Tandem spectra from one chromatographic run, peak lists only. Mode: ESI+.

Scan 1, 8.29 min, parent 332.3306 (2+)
{57.0699, 74} {58.0653, 122} {71.0854, 74} {85.1010, 43} {91.0541, 388} {92.2137, 39} {153.0025, 46} {155.0182, 44} {171.0135, 273} {172.0136, 124} {224.1164, 44} {239.1131, 60} {240.1155, 98} {240.2683, 289} {248.8178, 46} {308.2140, 57} {314.2791, 50} {332.3303, 999}

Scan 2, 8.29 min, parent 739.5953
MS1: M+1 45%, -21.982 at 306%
{52.9762, 51} {55.0431, 47} {61.9069, 50} {91.9981, 137} {96.0885, 61} {120.8767, 55} {450.2856, 68} {483.4317, 75} {739.5905, 999}

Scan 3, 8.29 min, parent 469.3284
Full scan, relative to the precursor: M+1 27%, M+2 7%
{84.9835, 66} {119.0635, 54} {428.0035, 69} {448.8401, 63} {469.3258, 999}

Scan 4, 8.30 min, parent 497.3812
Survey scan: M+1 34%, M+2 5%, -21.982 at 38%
{64.0086, 246} {84.0541, 318} {108.1494, 306} {121.1393, 297} {165.2102, 303} {188.9294, 313} {374.4582, 323} {401.2296, 421} {465.3167, 413} {497.3776, 999}

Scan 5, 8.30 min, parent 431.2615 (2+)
{58.9721, 52} {62.7496, 57} {63.4942, 57} {74.7211, 55} {74.9992, 66} {98.9839, 999} {121.3661, 79} {128.7092, 61} {131.5214, 58} {194.4155, 63} {196.5746, 58} {208.9519, 98} {209.0778, 73} {217.0384, 68} {242.8429, 62} {281.9395, 59} {312.2999, 86} {371.9086, 72}

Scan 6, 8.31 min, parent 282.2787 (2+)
{57.0700, 34} {69.0697, 46} {83.0853, 64} {97.1011, 43} {247.2414, 37} {267.9984, 46} {282.2794, 95} {284.0304, 245} {300.0615, 999}

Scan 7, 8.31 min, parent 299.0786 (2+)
{73.0467, 33} {283.0480, 107} {285.0273, 161} {301.0587, 999}

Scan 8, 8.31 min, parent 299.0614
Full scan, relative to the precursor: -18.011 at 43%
{73.0469, 85} {88.9251, 42} {88.9317, 47} {91.0571, 152} {98.0766, 51} {115.1124, 48} {214.2284, 51} {237.9736, 56} {267.0180, 100} {268.9960, 179} {283.0480, 423} {285.0275, 999} {299.0609, 225}

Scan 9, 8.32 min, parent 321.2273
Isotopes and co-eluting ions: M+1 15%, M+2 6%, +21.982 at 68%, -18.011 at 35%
{80.9474, 650} {98.9840, 999} {111.0987, 311} {214.7566, 353}

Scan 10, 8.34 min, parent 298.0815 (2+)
{282.0510, 94} {284.0304, 192} {300.0615, 999}

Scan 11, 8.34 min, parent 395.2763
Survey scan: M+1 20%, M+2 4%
{59.9416, 174} {81.0691, 173} {173.9609, 189} {189.0909, 197} {395.2751, 999}

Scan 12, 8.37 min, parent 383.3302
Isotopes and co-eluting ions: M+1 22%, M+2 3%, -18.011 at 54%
{57.0701, 451} {71.0855, 419} {81.0695, 315} {85.1011, 330} {95.0851, 318} {104.9921, 196} {129.8784, 160} {159.1165, 195} {197.1326, 192} {199.1466, 232} {213.1620, 287} {227.0621, 203} {301.2108, 638} {340.8115, 176} {365.3188, 624} {383.3275, 999}

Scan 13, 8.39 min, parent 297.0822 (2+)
{266.9982, 35} {281.0502, 89} {283.0297, 193} {299.0610, 999}

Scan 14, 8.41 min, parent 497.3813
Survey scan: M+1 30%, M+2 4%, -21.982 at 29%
{60.0829, 547} {355.2076, 626} {384.4756, 669} {463.3110, 627} {497.3762, 999}

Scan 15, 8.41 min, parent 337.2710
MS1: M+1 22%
{51.9385, 649} {80.9650, 616} {81.0693, 858} {82.0507, 632} {91.9972, 961} {158.8768, 710} {205.7637, 646} {251.7438, 867} {337.2673, 999}

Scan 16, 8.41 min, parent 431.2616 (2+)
{60.3357, 61} {60.3711, 61} {71.4123, 57} {72.9238, 66} {74.9994, 73} {77.8028, 61} {83.0855, 58} {93.8812, 61} {98.9840, 999} {109.1011, 114} {116.3842, 60} {118.4050, 69} {129.0550, 87} {142.9026, 64} {208.9523, 137} {229.6131, 79} {312.2981, 74} {356.5976, 72}

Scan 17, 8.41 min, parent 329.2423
{83.0854, 59} {98.9840, 999} {123.0415, 90} {137.0571, 91} {164.9203, 179} {174.9926, 114} {176.8584, 66} {181.0837, 126} {255.1190, 151} {326.7673, 63} {329.2418, 843}

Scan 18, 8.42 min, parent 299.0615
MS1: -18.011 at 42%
{62.9818, 48} {73.0466, 112} {78.0370, 56} {82.0964, 61} {90.0813, 44} {91.0572, 100} {98.0959, 48} {109.1013, 62} {164.9208, 65} {244.9831, 65} {267.0162, 112} {268.9959, 170} {283.0481, 447} {285.0275, 999} {299.0626, 276}

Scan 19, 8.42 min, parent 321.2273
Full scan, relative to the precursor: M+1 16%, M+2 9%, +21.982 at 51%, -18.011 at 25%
{80.9475, 681} {98.9844, 999} {254.7722, 658}

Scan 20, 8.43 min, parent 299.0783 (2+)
{283.0485, 104} {285.0274, 204} {301.0585, 999}

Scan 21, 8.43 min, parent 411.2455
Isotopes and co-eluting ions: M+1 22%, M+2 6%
{62.9817, 53} {95.0855, 36} {104.9920, 260} {329.2417, 999}

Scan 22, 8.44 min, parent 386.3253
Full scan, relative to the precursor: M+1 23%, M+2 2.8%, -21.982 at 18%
{111.1421, 41} {325.3280, 70} {354.1442, 42} {386.3241, 999}

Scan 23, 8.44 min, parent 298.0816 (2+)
{282.0504, 105} {284.0305, 180} {300.0616, 999}

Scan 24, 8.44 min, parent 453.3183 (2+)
{57.3097, 82} {64.9773, 403} {87.0730, 79} {91.9978, 167} {102.5701, 90} {102.9031, 87} {104.1085, 98} {123.6062, 87} {130.7321, 85} {141.2489, 93} {162.9738, 94} {165.5202, 93} {191.8832, 95} {342.7891, 105} {371.2174, 131} {435.2333, 130} {451.0180, 108} {453.3181, 999}

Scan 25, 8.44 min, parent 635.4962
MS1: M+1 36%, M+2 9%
{329.2418, 999}

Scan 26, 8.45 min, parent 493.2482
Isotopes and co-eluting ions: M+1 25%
{76.9312, 51} {90.0792, 49} {104.9921, 559} {171.0131, 104} {175.0102, 55} {186.9954, 77} {229.9743, 51} {329.2420, 999} {476.4073, 78} {483.4747, 59}

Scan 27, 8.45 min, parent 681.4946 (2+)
{109.5904, 288} {117.0899, 323} {133.0854, 768} {139.2664, 315} {174.7799, 332} {185.9418, 323} {189.7036, 331} {197.0099, 363} {381.3847, 701} {645.6237, 999} {656.4956, 369} {698.0767, 470} {927.6586, 380} {953.5388, 323}

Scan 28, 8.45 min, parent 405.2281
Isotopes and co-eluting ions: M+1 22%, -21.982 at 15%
{88.9600, 128} {156.9985, 155} {164.9204, 193} {171.0137, 999} {172.9923, 199} {187.0091, 406} {202.0362, 155} {332.9663, 137} {342.2803, 167} {405.2276, 233}

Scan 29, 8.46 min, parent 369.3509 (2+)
{62.9818, 490} {81.0697, 261} {83.0855, 230} {93.0698, 159} {95.0853, 357} {97.1012, 156} {109.1010, 379} {121.1009, 160} {123.1162, 160} {135.1168, 388} {147.1165, 664} {149.1322, 235} {161.1321, 547} {163.1483, 161} {175.1479, 183} {215.1784, 170} {324.3248, 230} {369.3493, 999}

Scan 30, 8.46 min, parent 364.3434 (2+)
{57.0700, 231} {67.0541, 260} {81.0697, 372} {83.0856, 197} {93.0695, 167} {95.0855, 349} {96.0917, 184} {97.0646, 165} {107.0854, 260} {121.1011, 999} {122.1071, 270} {135.1166, 569} {149.0233, 261} {149.1322, 311} {203.0518, 301} {254.2851, 731} {272.2961, 375} {346.3331, 332}

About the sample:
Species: Homo sapiens
MS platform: Thermo Q Exactive Orbitrap
This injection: method: reversed phase C18, positive mode; material: lung cancer cells; time: 24 hours; strain: A549; treatment: 13C3 serine tracer; genotype: wild type
Project: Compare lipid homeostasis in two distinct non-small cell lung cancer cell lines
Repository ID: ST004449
